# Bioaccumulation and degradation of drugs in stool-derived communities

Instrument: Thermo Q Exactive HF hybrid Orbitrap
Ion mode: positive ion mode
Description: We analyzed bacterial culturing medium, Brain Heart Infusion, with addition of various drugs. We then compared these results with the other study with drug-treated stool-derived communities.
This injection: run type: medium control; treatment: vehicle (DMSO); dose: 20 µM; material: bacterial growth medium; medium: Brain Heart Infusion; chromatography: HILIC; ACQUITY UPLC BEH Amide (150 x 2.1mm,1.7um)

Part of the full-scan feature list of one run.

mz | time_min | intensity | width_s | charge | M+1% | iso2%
210.1965 | 0.34 | 3.7e6 | 1 | - | - | -
233.9149 | 0.34 | 3.5e6 | 1 | - | - | -
185.1649 | 0.34 | 3.3e6 | 1 | - | - | -
235.9130 | 0.34 | 3.3e6 | 1 | - | - | -
116.1072 | 0.34 | 3.0e6 | 1 | - | - | -
140.9618 | 0.34 | 2.6e6 | 1 | - | - | -
208.1810 | 0.34 | 2.6e6 | 1 | - | - | -
167.1543 | 0.34 | 2.6e6 | 1 | - | - | -
159.1492 | 0.34 | 2.2e6 | 1 | - | - | -
145.9792 | 0.34 | 1.9e6 | 1 | - | - | -
131.9618 | 0.34 | 1.8e6 | 1 | - | - | -
157.1336 | 0.34 | 1.7e6 | 1 | - | - | -
88.0761 | 0.34 | 1.6e6 | 1 | - | - | -
141.1387 | 0.34 | 1.3e6 | 1 | - | - | -
366.7983 | 0.34 | 1.3e6 | 2 | - | - | -
182.1652 | 0.34 | 1.3e6 | 1 | - | - | -
130.0976 | 0.34 | 1.1e6 | 2 | - | - | -
155.1180 | 0.34 | 1.0e6 | 1 | - | - | -
144.1384 | 0.34 | 9.8e5 | 1 | - | - | -
259.8938 | 0.34 | 8.7e5 | 1 | - | - | -
212.0740 | 0.34 | 8.0e5 | 1 | - | - | -
140.1264 | 0.34 | 7.4e5 | 1 | - | - | -
146.9734 | 0.34 | 7.3e5 | 2 | - | - | -
115.1231 | 0.34 | 6.3e5 | 2 | - | - | -
114.9645 | 0.34 | 6.2e5 | 2 | - | - | -
210.0585 | 0.34 | 6.2e5 | 2 | - | - | -
156.1495 | 0.34 | 6.2e5 | 1 | - | - | -
146.9475 | 0.34 | 5.9e5 | 1 | - | - | -
147.9773 | 0.34 | 5.8e5 | 1 | - | - | -
100.1124 | 0.34 | 5.5e5 | 4 | - | - | -
116.0820 | 0.34 | 5.1e5 | 1 | - | - | -
118.1229 | 0.34 | 5.0e5 | 2 | - | - | -
368.7936 | 0.34 | 4.4e5 | 2 | - | - | -
238.2278 | 0.34 | 3.5e5 | 2 | - | - | -
147.0147 | 0.34 | 3.2e5 | 2 | - | - | -
285.8936 | 0.34 | 3.5e6 | 2 | - | - | -
118.0654 | 0.34 | 3.1e6 | 4 | 1 | 10 | -
336.8027 | 0.34 | 3.1e6 | 1 | - | - | -
464.7228 | 0.34 | 2.5e6 | 2 | 1 | 17 | -
142.9591 | 0.34 | 2.1e6 | 2 | - | - | -
